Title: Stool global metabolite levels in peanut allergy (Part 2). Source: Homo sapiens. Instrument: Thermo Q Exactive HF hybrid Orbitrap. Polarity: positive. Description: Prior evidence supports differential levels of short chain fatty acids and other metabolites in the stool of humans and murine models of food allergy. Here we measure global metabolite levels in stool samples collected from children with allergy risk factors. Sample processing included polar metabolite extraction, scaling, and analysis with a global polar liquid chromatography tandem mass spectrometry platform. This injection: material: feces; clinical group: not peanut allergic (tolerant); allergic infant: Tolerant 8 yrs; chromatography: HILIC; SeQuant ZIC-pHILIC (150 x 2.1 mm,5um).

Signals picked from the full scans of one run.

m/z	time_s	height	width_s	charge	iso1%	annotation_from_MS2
88.0763	586	1.7e6	14	-	-
146.0815	587	1.1e7	14	1	3
160.0959	590	2.2e6	5	-	-
244.0802	590	8.1e5	14	-	-
160.1096	591	7.2e5	19	-	-
162.1123	593	5.5e7	17	1	6
176.1282	593	1.4e7	21	-	-
173.0923	593	8.2e5	27	-	-
192.0868	593	7.4e5	13	-	-
448.1915	593	7.0e5	13	2	50
160.1707	594	5.2e6	9	1	13
160.0977	594	4.8e6	6	-	-
245.1499	594	1.6e6	11	1	18	C11H21N2O4+
160.0599	594	9.9e5	16	-	-
160.1332	597	1.6e9	17	1	10	C8H18NO2+
146.1491	597	2.0e6	12	1	7
159.6525	597	1.4e6	14	-	-
160.6161	597	1.3e6	14	-	-
147.1148	597	1.1e6	14	-	-
130.0864	597	7.3e5	6	-	-
101.0602	597	7.3e5	10	-	-
146.1176	599	4.7e8	17	1	7
191.0736	599	6.5e7	20	1	3
160.0962	599	6.1e6	12	1	10
161.1306	599	3.0e6	13	1	12
220.1171	599	1.3e6	21	-	-	C9H18NO5+
233.1123	599	1.2e6	18	-	-
159.1135	599	8.2e5	14	-	-
160.6141	599	8.1e5	18	-	-
160.1552	600	9.3e5	12	-	-
159.6546	600	8.9e5	17	3	15
159.6905	600	7.5e5	14	-	-
177.1316	600	6.8e5	17	-	-
160.5779	600	6.7e5	12	-	-
160.1708	601	4.5e6	9	1	11
162.0759	601	2.6e6	17	-	-
146.1502	601	1.5e6	12	1	9
233.1138	601	1.4e6	18	-	-
219.1330	601	1.0e6	18	-	-
245.1506	601	8.5e5	8	-	-	C11H21N2O4+
146.0859	603	2.1e6	8	-	-
144.1021	603	1.4e6	18	-	-
220.1186	603	1.1e6	28	-	-	C9H18NO5+
219.1347	603	8.7e5	14	-	-
166.0532	605	8.9e6	14	1	2
174.0763	605	4.7e6	15	1	7
190.1076	605	3.7e6	14	-	-
175.1079	606	8.6e6	14	1	6
272.1116	606	1.3e6	17	1	18
172.0670	606	1.2e6	15	-	-
246.1085	609	4.4e7	15	1	3
272.1135	609	1.8e6	15	1	13
140.0344	611	9.8e6	17	1	3
319.1520	611	1.6e6	8	1	17
104.0711	614	1.4e7	15	1	1
161.0922	614	2.2e6	13	1	7
319.1504	614	1.7e6	16	1	10
194.1026	614	9.4e5	12	-	-
206.1027	615	2.5e6	11	1	5
212.0953	617	1.2e7	338	-	-
204.0871	617	5.6e6	11	1	3
192.0869	617	1.4e6	11	-	-	C7H14NO5+
145.0976	618	8.4e5	14	-	-
218.1028	618	8.2e5	24	-	-
276.1192	619	1.6e7	57	1	3	C10H18N3O6+
168.0769	619	1.0e7	13	1	4
156.5872	621	7.1e6	15	2	10
118.0867	622	1.4e7	15	1	3
164.0920	623	3.4e6	17	-	-
130.1595	623	1.1e6	21	-	-
208.1183	623	8.9e5	25	1	6
201.0874	624	1.5e6	33	1	5
289.1400	626	6.7e5	15	1	10
176.0920	628	7.4e7	15	1	8
160.0974	628	1.6e6	21	-	-
310.1135	628	1.2e6	12	1	7	C11H20NO9+
204.0982	630	2.3e6	19	1	3
216.0871	630	1.2e6	33	-	-
260.1244	630	1.2e6	15	1	6
142.0740	630	9.6e5	13	-	-
178.1075	633	9.9e5	23	1	6
90.0556	633	8.2e5	11	-	-
159.0769	633	8.1e5	17	-	-
176.1280	635	3.4e6	14	1	4
134.0815	635	2.0e6	13	-	-
346.1959	635	6.6e5	14	1	12
148.0970	636	3.1e6	13	1	4
236.1134	636	8.5e5	27	1	7
270.0976	638	1.1e6	13	1	9	C12H16NO6+
260.1248	638	6.7e5	10	-	-
203.1393	640	2.0e7	19	1	6
132.1022	640	1.2e7	16	1	2
205.1186	640	3.8e6	13	1	4
240.0869	642	7.7e7	15	1	12
239.1395	642	6.3e6	21	1	4
195.0768	642	1.8e6	12	1	5	C9H11N2O3+
174.0878	644	1.2e6	15	-	-
162.0763	645	4.7e6	17	1	4
250.1287	646	4.7e6	14	1	4	C10H20NO6+
146.0814	646	3.2e6	16	1	3
222.0976	646	2.3e6	18	1	4
224.1136	646	2.2e6	13	1	3
348.1451	650	1.1e6	16	1	13	C18H22NO6+
139.0183	650	1.0e6	63	-	-
348.1434	651	1.2e6	16	1	13	C18H22NO6+
120.0659	654	2.3e7	14	1	2
102.0555	654	1.5e6	11	-	-
202.0715	654	1.1e6	15	1	6
125.0763	656	7.8e6	14	-	-
245.1134	659	1.8e7	17	1	5
156.0770	659	1.6e7	18	1	3
162.1127	659	6.5e6	14	1	4
204.0870	659	4.6e6	16	1	2
165.0882	660	1.9e7	18	-	-
160.1334	660	1.3e7	7	1	6
132.0658	660	3.5e6	13	1	2
146.1178	660	2.9e6	7	-	-
226.0710	660	2.7e6	10	1	4
249.1448	660	9.3e5	13	1	6	C10H21N2O5+
305.1346	662	2.1e6	11	1	6	C12H21N2O7+
168.1023	662	1.3e6	26	1	5
276.1919	662	1.1e6	12	1	7
258.1103	663	5.0e6	12	1	2
159.0767	667	5.8e6	14	1	3
132.0770	667	2.9e6	14	1	2
231.0979	667	1.5e6	15	1	4	C9H15N2O5+
90.0556	672	6.5e7	16	1	4
224.1283	672	3.1e7	41	1	11
94.0627	672	4.9e6	15	-	-
161.0925	672	8.0e5	13	-	-
129.0662	674	4.8e6	13	1	1
276.1441	674	3.7e6	14	1	4
134.0816	674	1.1e6	15	1	4
165.0551	675	1.0e6	34	-	-
217.1298	676	3.4e6	13	1	3
83.0611	676	7.6e5	517	-	-
178.1078	676	6.9e5	15	-	-
239.1392	678	6.8e6	15	-	-
259.1403	678	1.5e6	14	1	5
139.0182	678	9.6e5	22	-	-
164.0921	680	8.1e5	11	-	-
291.1556	682	9.1e5	14	1	11	C12H23N2O6+
150.0765	682	8.1e5	12	-	-
212.0535	683	5.7e6	10	1	3
190.0712	685	4.9e7	14	1	7
172.0607	685	2.5e6	12	1	4
120.0659	687	7.6e6	16	1	1
182.0450	687	7.0e6	15	1	4	C8H8NO4+
206.1026	687	5.4e6	16	1	3	C8H16NO5+
160.1334	689	3.3e6	4	1	3
147.0766	690	3.1e7	17	1	4
226.0711	690	1.1e7	13	1	3
189.1236	691	2.4e7	16	1	5
146.0927	691	4.1e6	14	1	2
196.0819	693	7.0e5	14	-	-
148.0969	694	3.3e6	13	1	5
225.1237	695	7.7e7	14	1	12
160.1335	695	2.9e6	5	-	-
132.1023	695	9.4e5	16	-	-
90.0920	698	9.7e5	15	-	-
192.1232	698	8.8e5	14	1	8
175.0715	699	3.7e7	15	1	5
202.0713	699	1.1e6	12	1	6
160.1335	702	2.5e6	5	-	-
130.0501	703	1.2e7	32	1	2
276.1191	703	9.0e6	14	1	3
154.0744	703	4.1e6	11	-	-
175.1079	703	2.7e6	11	1	5
162.0764	703	1.6e6	13	-	-
132.0771	703	8.5e5	14	-	-
148.0606	704	1.6e8	14	1	6
84.0451	704	4.9e6	13	1	2
102.0555	704	2.9e6	13	-	-
134.0815	706	7.5e5	14	-	-
148.0930	706	6.8e5	7	-	-
176.1032	709	2.9e6	12	1	4
176.0556	710	6.3e6	13	1	3
118.1094	712	1.1e6	6	1	8
104.0711	713	1.9e7	16	-	-
118.0632	713	1.2e6	7	1	7
86.0607	713	1.2e6	15	-	-
188.0557	713	1.1e6	13	1	9
434.1888	715	3.4e6	19	1	10
87.0447	715	1.5e6	13	1	2
212.0558	715	8.8e5	11	-	-
118.0866	717	2.6e8	16	1	6
101.0602	717	2.8e7	16	1	3
100.0763	717	1.9e7	16	1	3
166.0713	719	1.4e6	12	1	4
134.0450	720	9.8e6	14	1	2
148.0970	720	3.9e6	17	1	3
76.0401	725	3.4e6	14	1	1
187.1809	725	1.2e6	18	1	7	C10H23N2O+
255.1340	726	2.6e7	14	1	7
230.1865	726	1.1e7	18	1	4
266.1241	726	7.5e5	19	1	10
106.0504	729	5.3e6	14	1	2
110.0575	730	1.3e6	13	-	-
291.1190	734	2.0e6	13	1	5
134.0815	734	1.4e6	11	1	3
